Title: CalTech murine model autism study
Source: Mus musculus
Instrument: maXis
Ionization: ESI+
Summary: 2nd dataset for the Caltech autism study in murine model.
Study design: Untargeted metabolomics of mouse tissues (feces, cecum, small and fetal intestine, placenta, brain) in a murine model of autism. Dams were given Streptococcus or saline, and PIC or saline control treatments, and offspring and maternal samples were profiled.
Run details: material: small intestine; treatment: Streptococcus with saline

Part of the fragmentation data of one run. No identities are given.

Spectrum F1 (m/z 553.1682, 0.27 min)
m/z 104.107 (I 15) m/z 196.876 (I 17) m/z 236.990 (I 30) m/z 280.097 (I 11) m/z 296.065 (I 100)
m/z 297.076 (I 15) m/z 298.065 (I 14) m/z 361.226 (I 14) m/z 364.037 (I 10) m/z 553.173 (I 49)

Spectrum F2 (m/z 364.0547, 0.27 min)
m/z 174.953 (I 13) m/z 185.957 (I 16) m/z 201.933 (I 26) m/z 228.870 (I 12) m/z 229.982 (I 22)
m/z 238.048 (I 18) m/z 245.959 (I 14) m/z 280.092 (I 57) m/z 296.067 (I 100) m/z 364.060 (I 22)

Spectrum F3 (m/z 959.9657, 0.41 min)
m/z 258.088 (I 6) m/z 280.097 (I 6) m/z 506.553 (I 7) m/z 509.909 (I 5) m/z 643.759 (I 7)
m/z 745.396 (I 7) m/z 763.790 (I 6) m/z 922.006 (I 5) m/z 958.003 (I 12) m/z 959.961 (I 100)

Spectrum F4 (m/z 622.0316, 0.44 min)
m/z 246.919 (I 5) m/z 247.940 (I 3) m/z 274.932 (I 3) m/z 287.948 (I 4) m/z 329.960 (I 3)
m/z 476.007 (I 4) m/z 477.987 (I 4) m/z 540.004 (I 10) m/z 558.012 (I 3) m/z 622.032 (I 100)

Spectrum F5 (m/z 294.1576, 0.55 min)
m/z 132.097 (I 15) m/z 134.945 (I 16) m/z 144.106 (I 11) m/z 161.068 (I 11) m/z 166.126 (I 11)
m/z 207.123 (I 11) m/z 216.000 (I 11) m/z 258.142 (I 22) m/z 276.143 (I 100) m/z 277.146 (I 18)

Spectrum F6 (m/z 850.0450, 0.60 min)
m/z 246.923 (I 10) m/z 294.036 (I 6) m/z 411.941 (I 5) m/z 469.965 (I 6) m/z 531.522 (I 6)
m/z 658.996 (I 6) m/z 675.983 (I 8) m/z 808.004 (I 100) m/z 809.007 (I 19) m/z 850.055 (I 24)

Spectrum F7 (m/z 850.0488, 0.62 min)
m/z 247.935 (I 6) m/z 299.923 (I 5) m/z 461.976 (I 6) m/z 480.829 (I 5) m/z 655.976 (I 4)
m/z 695.987 (I 5) m/z 725.903 (I 6) m/z 808.002 (I 100) m/z 809.013 (I 15) m/z 850.043 (I 33)

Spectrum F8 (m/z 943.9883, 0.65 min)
m/z 166.090 (I 11) m/z 240.133 (I 8) m/z 448.914 (I 8) m/z 540.388 (I 8) m/z 634.950 (I 9)
m/z 646.994 (I 9) m/z 728.031 (I 8) m/z 863.855 (I 8) m/z 922.048 (I 9) m/z 943.993 (I 100)

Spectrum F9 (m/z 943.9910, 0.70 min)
m/z 120.081 (I 10) m/z 328.891 (I 11) m/z 466.838 (I 10) m/z 574.338 (I 9) m/z 594.530 (I 10)
m/z 633.375 (I 11) m/z 672.789 (I 9) m/z 717.886 (I 9) m/z 719.072 (I 10) m/z 943.993 (I 100)

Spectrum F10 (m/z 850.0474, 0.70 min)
m/z 244.975 (I 7) m/z 245.939 (I 9) m/z 254.970 (I 9) m/z 319.934 (I 7) m/z 523.949 (I 8)
m/z 582.875 (I 10) m/z 676.006 (I 7) m/z 808.003 (I 100) m/z 809.008 (I 37) m/z 850.041 (I 23)

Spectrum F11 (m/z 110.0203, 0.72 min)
m/z 87.005 (I 100) m/z 96.008 (I 70) m/z 97.001 (I 12) m/z 99.011 (I 20) m/z 110.018 (I 18)

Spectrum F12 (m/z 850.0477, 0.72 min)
m/z 138.059 (I 8) m/z 344.985 (I 9) m/z 364.928 (I 8) m/z 471.956 (I 8) m/z 531.937 (I 9)
m/z 578.242 (I 9) m/z 668.755 (I 7) m/z 675.991 (I 16) m/z 807.999 (I 100) m/z 850.046 (I 59)

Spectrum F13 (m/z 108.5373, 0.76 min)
m/z 87.003 (I 100) m/z 99.012 (I 16) m/z 105.015 (I 45)

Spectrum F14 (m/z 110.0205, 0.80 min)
m/z 87.004 (I 42) m/z 90.947 (I 24) m/z 96.009 (I 100) m/z 98.943 (I 30) m/z 99.013 (I 32)

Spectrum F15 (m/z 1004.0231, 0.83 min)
m/z 83.018 (I 13) m/z 444.467 (I 11) m/z 501.123 (I 13) m/z 575.937 (I 11) m/z 596.074 (I 11)
m/z 922.004 (I 15) m/z 942.603 (I 11) m/z 943.986 (I 100) m/z 944.097 (I 10) m/z 945.002 (I 31)

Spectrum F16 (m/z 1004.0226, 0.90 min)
m/z 461.011 (I 10) m/z 582.944 (I 11) m/z 585.481 (I 11) m/z 807.194 (I 11) m/z 839.936 (I 12)
m/z 921.987 (I 11) m/z 922.020 (I 10) m/z 943.930 (I 22) m/z 943.998 (I 100) m/z 944.991 (I 32)

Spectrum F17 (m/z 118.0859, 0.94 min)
m/z 105.537 (I 5) m/z 118.086 (I 100)

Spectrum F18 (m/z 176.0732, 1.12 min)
m/z 87.024 (I 21) m/z 112.048 (I 8) m/z 115.038 (I 14) m/z 131.001 (I 12) m/z 134.988 (I 8)
m/z 150.015 (I 8) m/z 155.035 (I 13) m/z 159.989 (I 10) m/z 167.020 (I 9) m/z 176.077 (I 100)

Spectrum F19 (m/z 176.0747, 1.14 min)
m/z 77.076 (I 11) m/z 83.017 (I 12) m/z 84.960 (I 12) m/z 106.993 (I 20) m/z 132.038 (I 11)
m/z 140.960 (I 12) m/z 150.014 (I 11) m/z 160.047 (I 16) m/z 166.044 (I 11) m/z 176.072 (I 100)

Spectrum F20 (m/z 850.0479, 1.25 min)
m/z 135.000 (I 20) m/z 248.918 (I 12) m/z 452.868 (I 11) m/z 543.951 (I 12) m/z 635.379 (I 12)
m/z 675.982 (I 22) m/z 779.190 (I 17) m/z 808.001 (I 100) m/z 809.017 (I 16) m/z 850.041 (I 45)

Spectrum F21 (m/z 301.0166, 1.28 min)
m/z 136.062 (I 25) m/z 163.040 (I 13) m/z 175.034 (I 27) m/z 186.088 (I 60) m/z 186.939 (I 13)
m/z 219.018 (I 14) m/z 221.058 (I 100) m/z 222.059 (I 15) m/z 253.040 (I 15) m/z 298.929 (I 14)

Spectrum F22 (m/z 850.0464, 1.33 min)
m/z 175.998 (I 9) m/z 182.137 (I 8) m/z 355.967 (I 8) m/z 656.975 (I 9) m/z 675.974 (I 24)
m/z 707.648 (I 9) m/z 808.003 (I 100) m/z 808.972 (I 14) m/z 809.022 (I 14) m/z 850.047 (I 38)

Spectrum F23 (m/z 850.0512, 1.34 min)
m/z 246.916 (I 5) m/z 277.029 (I 5) m/z 378.014 (I 6) m/z 527.259 (I 7) m/z 671.572 (I 6)
m/z 675.982 (I 11) m/z 808.000 (I 100) m/z 808.994 (I 19) m/z 810.000 (I 7) m/z 850.048 (I 20)

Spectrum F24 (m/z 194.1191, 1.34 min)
m/z 106.964 (I 10) m/z 135.045 (I 12) m/z 136.954 (I 8) m/z 146.929 (I 6) m/z 146.998 (I 8)
m/z 164.982 (I 38) m/z 176.012 (I 10) m/z 176.978 (I 6) m/z 182.999 (I 11) m/z 194.118 (I 100)

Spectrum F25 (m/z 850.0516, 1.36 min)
m/z 342.081 (I 10) m/z 359.947 (I 14) m/z 495.816 (I 11) m/z 523.965 (I 10) m/z 675.979 (I 12)
m/z 808.000 (I 100) m/z 809.007 (I 19) m/z 810.008 (I 11) m/z 840.851 (I 11) m/z 850.059 (I 22)

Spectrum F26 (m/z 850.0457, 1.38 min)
m/z 245.947 (I 13) m/z 425.846 (I 10) m/z 588.478 (I 11) m/z 675.964 (I 20) m/z 721.781 (I 11)
m/z 802.186 (I 9) m/z 807.996 (I 100) m/z 809.008 (I 15) m/z 810.033 (I 11) m/z 850.045 (I 61)

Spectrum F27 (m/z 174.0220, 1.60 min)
m/z 128.017 (I 10) m/z 131.929 (I 12) m/z 132.014 (I 35) m/z 149.940 (I 11) m/z 150.016 (I 12)
m/z 151.019 (I 10) m/z 153.960 (I 17) m/z 163.027 (I 10) m/z 167.026 (I 18) m/z 174.021 (I 100)

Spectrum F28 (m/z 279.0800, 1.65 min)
m/z 86.006 (I 17) m/z 132.009 (I 81) m/z 132.079 (I 18) m/z 148.076 (I 100) m/z 174.076 (I 22)
m/z 190.035 (I 45) m/z 192.049 (I 23) m/z 195.909 (I 15) m/z 207.045 (I 15) m/z 279.078 (I 56)

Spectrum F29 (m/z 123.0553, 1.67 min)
m/z 107.033 (I 7) m/z 123.057 (I 100)

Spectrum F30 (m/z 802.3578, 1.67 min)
m/z 86.096 (I 16) m/z 235.092 (I 9) m/z 291.129 (I 15) m/z 331.119 (I 8) m/z 398.862 (I 8)
m/z 454.226 (I 20) m/z 742.915 (I 9) m/z 785.344 (I 12) m/z 799.073 (I 11) m/z 802.359 (I 100)
